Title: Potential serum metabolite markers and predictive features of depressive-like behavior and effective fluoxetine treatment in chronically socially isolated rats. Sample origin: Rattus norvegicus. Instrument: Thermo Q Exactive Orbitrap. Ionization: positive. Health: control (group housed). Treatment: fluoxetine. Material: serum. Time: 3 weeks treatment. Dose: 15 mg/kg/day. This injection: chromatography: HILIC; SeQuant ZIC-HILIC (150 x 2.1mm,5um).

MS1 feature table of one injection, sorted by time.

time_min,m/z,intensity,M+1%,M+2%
2.81,251.0840,2.5e5,-,-
2.81,181.0966,2.1e5,-,-
2.81,301.1747,2.1e5,14,-
2.81,124.0754,1.5e5,-,-
2.81,173.0845,1.2e5,-,-
2.81,154.0495,1.2e5,-,-
2.81,228.1953,1.2e5,-,-
2.81,174.0757,1.1e5,-,-
2.81,87.0550,1.1e5,-,-
2.81,247.0740,1.1e5,-,-
2.81,150.0541,1.1e5,-,-
2.81,152.0702,7.9e4,-,-
2.81,182.0808,7.7e4,-,-
2.81,209.1280,6.4e4,-,-
2.81,142.0859,5.9e4,-,-
2.81,145.9852,5.2e4,-,-
2.81,338.3406,4.9e4,-,-
2.81,180.1015,4.2e4,-,-
2.81,876.5553,3.8e4,-,-
2.81,272.1847,3.7e4,-,-
2.81,369.3508,3.3e4,-,-
2.81,119.0894,3.2e4,-,-
2.81,143.0813,3.1e4,-,-
2.86,414.1300,1.3e6,17,28
2.86,146.0597,9.6e5,-,-
2.86,208.0963,6.0e5,-,-
2.86,146.9800,5.9e5,-,-
2.86,213.1228,4.2e5,-,-
2.86,207.0756,4.1e5,-,-
2.86,148.0389,2.9e5,-,-
2.86,168.0650,1.9e5,-,-
2.86,154.0858,1.9e5,-,-
2.86,219.0941,1.2e5,-,-
2.86,515.3136,9.6e4,-,-
2.86,133.0516,5.8e4,-,-
2.86,152.1067,4.3e4,-,-
2.92,148.0753,1.2e6,-,-
2.92,166.0491,9.6e5,-,-
2.92,466.3148,6.7e5,-,-
2.92,84.0441,2.4e5,-,-
2.92,170.1170,2.4e5,-,-
2.92,171.0760,2.2e5,-,-
2.92,199.1072,1.7e5,-,-
2.92,70.0650,1.1e5,-,-
2.92,83.0398,6.0e4,-,-
2.97,454.2086,1.5e6,-,-
2.97,120.0652,6.1e5,-,-
2.97,153.0691,4.7e5,-,-
2.97,116.0526,2.8e5,-,-
2.97,342.3355,2.3e5,-,-
2.97,370.3663,1.5e5,-,-
2.97,366.3353,1.3e5,-,-
3.02,317.0613,1.1e6,-,-
3.02,749.2023,7.5e5,-,-
3.02,357.1563,5.5e5,-,-
3.02,105.0421,3.2e5,-,-
3.02,125.0096,3.2e5,-,-
3.08,102.0452,1.6e5,-,-
3.08,140.9912,1.4e5,-,-
3.13,129.0694,1.2e6,11,-
3.13,238.1221,1.1e6,-,-
3.13,238.0608,8.6e5,-,-
3.13,116.0609,8.4e5,-,-
3.13,238.1328,6.2e5,-,-
3.13,238.1290,5.9e5,-,-
3.13,237.9991,5.3e5,-,-
3.13,177.0461,4.8e5,-,-
3.13,248.0827,4.2e5,-,-
3.13,641.2177,2.8e5,-,-
3.13,240.0545,2.6e5,-,-
3.13,167.0393,2.2e5,-,-
3.13,238.1504,2.2e5,-,-
3.13,67.0536,2.1e5,-,-
3.13,141.0693,2.1e5,-,-
3.13,89.0379,1.6e5,-,-
3.13,192.0566,1.5e5,-,-
3.19,60.0229,1.5e6,-,-
3.19,239.0891,1.4e6,-,-
3.19,115.0540,1.4e6,-,-
3.19,115.0533,1.3e6,-,-
3.19,141.0098,1.3e6,-,-
3.19,153.0694,1.1e6,-,-
3.19,240.0791,1.0e6,-,-
3.19,154.0773,8.4e5,-,-
3.19,168.0804,7.8e5,-,-
3.19,144.0929,7.6e5,-,-
3.19,130.0774,6.3e5,-,-
3.19,138.9942,5.8e5,-,-
3.19,237.0907,4.6e5,-,-
3.19,172.0877,4.3e5,-,-
3.19,118.0648,4.0e5,-,-
3.19,137.0140,3.8e5,-,-
3.19,114.0102,3.3e5,-,-
3.19,182.0362,3.2e5,-,-
3.19,101.0372,2.9e5,-,-
3.19,60.2737,2.6e5,-,-
3.19,116.0573,2.4e5,-,-
3.19,240.1944,2.3e5,-,-
3.19,191.0619,2.3e5,-,-
3.19,171.0801,2.0e5,-,-
3.19,149.0146,2.0e5,-,-
3.24,238.1186,1.5e6,-,-
3.24,140.0258,1.0e6,-,-
3.24,475.1898,9.3e5,35,72
3.24,143.0852,5.3e5,-,-
3.24,143.0069,3.9e5,-,-
3.24,725.2041,3.7e5,-,-
3.24,142.0229,3.6e5,-,-
3.24,152.0615,3.4e5,-,-
3.24,154.0728,3.0e5,-,-
3.24,127.0534,2.7e5,-,-
3.24,142.0774,2.7e5,-,-
3.24,250.0794,2.6e5,-,-
3.24,138.0091,2.2e5,-,-
3.24,144.0563,1.9e5,-,-
3.29,719.1910,4.0e5,-,-
3.29,101.0707,2.0e5,-,-
3.35,264.0530,6.0e5,-,-
3.35,137.0456,5.6e5,-,-
3.40,280.0474,2.0e5,-,-
3.46,61.0442,1.1e6,-,-
3.46,640.4397,8.3e5,30,-
3.46,61.0341,6.9e5,-,-
3.46,227.1019,5.7e5,-,-
3.46,375.2087,5.5e5,-,-
3.46,61.0519,5.4e5,-,-
3.46,120.0652,5.0e5,-,-
3.46,170.1171,4.8e5,-,-
3.46,74.0963,4.8e5,-,-
3.46,61.0351,4.6e5,-,-
3.46,148.0753,4.3e5,-,-
3.46,250.4583,3.3e5,-,-
3.46,267.1333,3.1e5,-,-
3.46,394.1975,2.7e5,-,-
3.46,208.0965,2.4e5,-,-
3.46,335.0209,1.9e5,-,-
3.46,403.2401,1.9e5,-,-
3.46,350.2676,1.6e5,-,-
3.46,110.0198,8.9e4,-,-
3.46,400.1148,8.6e4,-,-
3.51,284.3302,6.8e5,-,-
3.51,219.1737,4.6e5,21,-
3.56,103.0629,1.2e6,-,-
3.56,102.0624,9.1e5,-,-
3.56,665.1471,5.4e5,-,-
3.56,138.9941,3.6e5,-,-
3.56,122.0687,2.3e5,-,-
3.56,79.0500,1.6e5,-,-
3.56,102.1275,1.4e5,-,-
3.56,228.1950,1.2e5,-,-
3.56,471.0360,1.2e5,-,-
3.56,696.1057,6.9e4,-,-
3.62,242.2832,1.4e6,-,-
3.62,363.2087,1.2e6,-,-
3.62,253.0479,8.3e5,-,-
3.62,121.0281,7.6e5,-,-
3.62,325.2261,5.3e5,-,-
3.62,196.0599,3.2e5,-,-
3.62,366.3352,3.2e5,-,-
3.62,370.3666,2.6e5,-,-
3.62,429.3714,2.6e5,21,-
3.62,294.0631,2.5e5,-,-
3.62,123.0851,1.7e5,-,-
3.62,390.3348,1.6e5,-,-
3.62,488.0624,1.2e5,-,-
3.62,459.0964,1.2e5,-,-
3.62,114.0660,1.0e5,-,-
3.62,102.0916,8.7e4,-,-
3.67,139.0498,4.1e5,-,-
3.67,342.3354,3.5e5,-,-
3.67,244.1901,3.4e5,-,-
3.67,244.0268,2.8e5,-,-
3.67,299.1592,2.3e5,-,-
3.67,283.1029,1.4e5,-,-
3.67,389.2245,1.3e5,-,-
3.67,333.1622,1.2e5,-,-
3.67,72.0806,1.1e5,-,-
3.67,90.0911,9.1e4,-,-
3.67,235.0889,9.1e4,-,-
3.72,214.2526,9.2e5,-,-
3.72,144.0652,5.6e5,-,-
3.72,88.0755,1.3e5,-,-
3.78,256.2995,4.4e5,-,-
3.89,152.0495,1.0e6,-,-
3.89,71.9895,8.1e5,-,-
3.89,77.0376,7.9e5,-,-
3.89,224.1033,6.4e5,-,-
3.89,254.0930,6.3e5,-,-
3.89,105.0690,5.4e5,-,-
3.89,257.1124,4.0e5,-,-
3.89,121.0878,3.5e5,-,-
3.89,149.0707,2.1e5,-,-
3.89,126.0547,1.9e5,-,-
3.89,554.3243,1.4e5,-,-
3.94,221.1477,1.3e6,-,-
3.94,221.1313,1.3e6,-,-
3.94,147.0914,1.2e6,-,-
3.94,120.0805,6.0e5,-,-
3.94,112.0503,5.8e5,-,-
3.94,103.0531,5.3e5,-,-
3.94,225.1056,4.1e5,-,-
3.94,205.0776,3.6e5,-,-
3.94,130.0648,3.2e5,-,-
3.94,79.0532,2.2e5,-,-
3.94,91.0530,1.9e5,-,-
3.94,106.0643,1.4e5,-,-
3.94,83.0675,1.0e5,-,-
4.00,130.1588,1.3e6,-,-
4.00,115.0500,1.0e6,-,-
4.00,154.0607,6.2e5,-,-
4.00,64.0158,5.3e5,-,-
4.05,115.0532,1.1e6,-,-
4.05,238.1401,6.8e5,-,-
4.05,125.0090,2.6e5,-,-
4.05,66.0338,1.3e5,-,-
4.10,60.0230,1.3e6,-,-
4.10,129.0695,1.1e6,-,-
4.10,475.1895,9.1e5,-,-
4.10,240.0793,8.6e5,-,-
4.10,141.0098,8.2e5,-,-
4.10,153.0694,8.1e5,-,-
4.10,140.0259,7.9e5,-,-
4.10,168.0804,7.2e5,-,-
4.10,116.0611,6.7e5,-,-
4.10,143.0852,6.1e5,-,-
4.10,154.0774,5.8e5,-,-
4.10,83.0578,5.6e5,-,-
4.10,144.0930,4.7e5,-,-
4.10,130.0774,4.6e5,-,-
4.10,138.9942,4.3e5,-,-
4.10,177.0462,4.1e5,-,-
4.10,118.0648,3.5e5,-,-
4.10,149.0144,3.4e5,-,-
4.10,143.0069,3.3e5,-,-
4.10,142.0230,3.1e5,-,-
4.10,172.0878,2.9e5,-,-
4.10,137.0139,2.8e5,-,-
4.10,101.0372,2.2e5,-,-
4.10,141.0694,2.1e5,-,-
4.10,60.2738,2.1e5,-,-
4.10,142.0775,1.9e5,-,-
4.10,127.0530,1.8e5,-,-
4.10,153.0654,1.3e5,-,-
4.10,67.0538,1.2e5,-,-
4.16,238.0611,6.8e5,-,-
4.16,390.3564,6.7e5,-,-
4.16,402.3562,4.0e5,-,-
4.16,174.1273,1.7e5,-,-
4.16,495.6519,1.5e5,-,-
4.21,267.1151,3.5e5,-,-
4.27,464.2814,7.5e5,32,-
4.27,60.0445,6.9e5,-,-
4.27,174.0757,9.3e4,-,-
4.27,83.0508,8.0e4,-,-
4.27,648.3397,5.4e4,-,-
4.27,519.3357,5.0e4,-,-
4.27,523.2872,4.9e4,-,-
4.27,103.0630,4.6e4,-,-
4.27,83.0491,3.7e4,-,-
4.32,500.3024,1.3e6,29,-
4.32,150.0547,7.8e5,9,-
4.32,116.0703,6.7e5,-,-
4.32,342.3353,6.0e5,24,-
4.32,205.1331,4.1e5,-,-
4.32,232.1539,3.9e5,-,-
4.32,531.3082,3.2e5,31,-
4.32,98.0599,3.1e5,-,-
4.32,366.3353,2.6e5,25,-
4.32,230.1747,2.6e5,-,-
4.32,370.3664,2.5e5,-,-
4.32,195.1224,1.7e5,-,-
4.32,146.0597,1.6e5,-,-
4.32,219.1736,1.4e5,-,-
4.32,149.0458,1.3e5,-,-
4.32,258.2778,1.3e5,-,-
4.32,221.1215,1.3e5,-,-
4.32,375.3361,1.3e5,-,-
4.32,390.3356,1.2e5,-,-
4.32,483.2949,1.1e5,-,-
4.32,221.0988,1.1e5,-,-
4.32,118.1223,1.1e5,-,-
4.32,490.1908,9.1e4,-,-
4.32,305.0857,8.7e4,-,-
4.32,256.2993,7.2e4,-,-
4.32,414.1297,6.0e4,-,-
4.32,180.0473,5.2e4,-,-
4.32,147.0912,5.1e4,-,-
4.32,63.0439,4.7e4,-,-
4.32,166.0651,4.6e4,-,-
4.32,82.0522,4.6e4,-,-
4.32,227.0835,4.4e4,-,-
4.32,204.0864,4.3e4,-,-
4.32,158.0961,4.2e4,-,-
4.32,230.2110,4.0e4,-,-
4.32,298.3456,3.7e4,-,-
4.32,161.1070,3.5e4,-,-
4.32,139.1226,3.4e4,-,-
4.38,144.9818,1.6e6,-,-
4.38,188.2004,9.2e5,-,-
4.38,168.0652,7.2e5,13,-
4.38,84.0572,6.3e5,-,-
4.38,400.1145,5.0e5,19,27
4.38,233.1125,1.6e5,-,-
4.38,191.0631,1.5e5,-,-
4.38,256.2621,1.4e5,-,-
4.38,235.0891,1.3e5,-,-
4.38,194.1173,1.1e5,-,-
4.38,265.1284,1.0e5,-,-
4.38,120.0805,8.6e4,-,-
4.38,132.0805,7.7e4,-,-
4.38,515.3134,7.6e4,-,-
4.38,244.2265,7.3e4,-,-
4.38,63.2739,6.5e4,-,-
4.38,244.2628,6.4e4,-,-
4.38,162.0546,6.3e4,-,-
4.38,141.1019,6.1e4,-,-
4.38,236.0215,5.6e4,-,-
4.38,82.0416,5.3e4,-,-
4.38,242.0112,5.3e4,-,-
4.38,227.1020,4.8e4,-,-
4.38,208.0964,4.5e4,-,-
4.38,60.0809,3.2e4,-,-
4.43,60.0446,5.0e5,6,-
4.43,137.0455,1.8e5,-,-
4.43,229.1180,1.6e5,-,-
4.43,174.0505,1.3e5,-,-
4.43,217.0561,1.3e5,-,-
4.43,251.0765,1.1e5,-,-
4.43,68.5672,1.0e5,-,-
4.43,178.1335,9.9e4,-,-
4.43,304.1284,8.2e4,-,-
4.43,247.1277,5.5e4,-,-
4.43,247.0380,5.2e4,-,-
4.43,211.1075,4.8e4,-,-
4.43,186.0756,3.8e4,-,-
4.43,202.0708,3.0e4,-,-
4.49,423.2298,2.6e5,23,-
4.54,449.2456,6.0e5,26,-
4.54,83.0581,4.1e5,-,-
4.54,138.1274,4.0e5,-,-
4.54,74.0963,3.5e5,-,-
4.54,230.2474,2.7e5,-,-
4.54,132.0442,2.0e5,-,-
4.54,279.1153,1.8e5,-,-
4.54,196.1692,1.3e5,-,-
4.54,202.1432,6.8e4,-,-
4.54,200.0914,5.0e4,-,-
4.54,278.2105,4.7e4,-,-
4.54,188.0702,2.8e4,-,-
4.54,124.0872,2.2e4,-,-
4.54,285.3339,2.2e4,-,-
4.54,85.0105,2.2e4,-,-
4.54,217.0964,2.2e4,-,-
4.60,116.0704,5.2e5,-,-
4.60,334.2942,4.0e5,19,-
4.60,329.1092,2.9e5,15,-
4.60,122.0962,2.8e5,9,-
4.60,134.0543,1.7e5,-,-
4.60,423.1937,1.4e5,-,-
4.60,239.1202,1.3e5,-,-
4.60,434.3830,1.1e5,-,-
4.60,267.1333,9.7e4,-,-
4.60,154.0494,9.7e4,-,-
4.60,83.0520,9.4e4,-,-
4.60,440.3724,7.5e4,-,-
4.60,285.1434,7.4e4,-,-
4.60,600.3726,7.3e4,22,-
4.60,134.0529,6.5e4,-,-
4.60,862.6209,5.0e4,-,-
4.60,134.0512,4.9e4,-,-
4.60,221.1280,4.1e4,-,-
4.60,121.1009,3.7e4,-,-
4.60,462.2656,3.3e4,-,-
4.60,480.2762,3.3e4,-,-
4.60,516.3162,2.3e4,-,-
4.66,175.0862,1.1e6,10,-
4.66,248.0692,9.4e5,8,3
4.66,151.0863,7.4e5,9,-
4.66,708.1403,6.0e5,27,17
4.66,268.1032,5.1e5,12,-
4.66,478.1049,4.6e5,18,7
4.66,312.1293,3.9e5,14,-
4.66,118.0649,3.3e5,-,-
4.66,231.0429,2.8e5,8,-
4.66,150.1274,2.3e5,-,-
4.66,106.0649,2.2e5,-,-
4.66,180.0876,2.1e5,-,-
4.66,245.0913,2.0e5,15,-
4.66,369.3827,1.8e5,-,-
4.66,151.1227,1.8e5,-,-
4.66,133.0520,9.8e4,-,-
4.66,237.1153,8.9e4,-,-
4.66,237.0925,7.8e4,-,-
4.66,157.0757,7.7e4,-,-
4.66,139.1307,7.7e4,-,-
4.66,691.1142,6.9e4,-,-
4.66,317.1850,6.6e4,-,-
4.66,498.2871,6.1e4,-,-
4.66,214.0162,5.8e4,-,-
4.66,249.1011,5.4e4,-,-
